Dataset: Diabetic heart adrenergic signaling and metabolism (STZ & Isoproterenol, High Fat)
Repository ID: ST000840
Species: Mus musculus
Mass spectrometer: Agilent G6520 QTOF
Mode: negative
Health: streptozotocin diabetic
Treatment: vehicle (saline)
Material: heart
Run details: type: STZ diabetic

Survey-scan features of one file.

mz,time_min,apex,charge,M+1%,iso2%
366.876,18.75,1.2e3,-,-,-
293.881,18.75,8.1e2,-,-,-
309.094,18.77,1.1e3,-,-,-
160.836,18.77,8.0e2,-,-,-
214.908,18.78,2.1e3,-,-,-
145.055,18.80,9.5e2,-,-,-
393.125,18.80,8.7e2,-,-,-
188.050,18.82,4.2e3,-,-,-
231.058,18.82,2.3e3,-,-,-
309.090,18.82,1.1e3,-,-,-
170.041,18.82,8.1e2,-,-,-
233.070,18.83,1.4e3,-,-,-
325.015,18.83,9.4e2,-,-,-
247.036,18.83,8.5e2,-,-,-
71.011,18.85,2.1e3,-,-,-
218.060,18.87,3.6e3,-,-,-
463.257,18.88,1.1e3,-,-,-
134.890,18.88,8.4e2,-,-,-
407.268,18.90,2.6e3,-,-,-
635.105,18.90,9.3e2,-,-,-
435.274,18.90,8.6e2,-,-,-
114.016,18.92,2.2e3,-,-,-
203.055,18.92,2.0e3,-,-,-
938.978,18.92,1.0e3,-,-,-
88.037,18.93,1.5e3,-,-,-
176.040,18.93,1.3e3,-,-,-
461.261,18.95,1.8e3,-,-,-
112.043,18.95,1.4e3,-,-,-
156.024,18.95,1.1e3,-,-,-
233.062,18.95,8.2e2,-,-,-
629.102,18.97,1.5e3,-,-,-
628.039,18.98,3.8e3,-,-,-
161.040,19.00,2.0e3,-,-,-
644.013,19.00,1.7e3,-,-,-
434.284,19.00,9.1e2,-,-,-
463.263,19.03,8.1e2,-,-,-
82.063,19.05,3.1e3,-,-,-
126.051,19.05,2.3e3,-,-,-
145.046,19.05,2.1e3,-,-,-
250.996,19.05,2.0e3,-,-,-
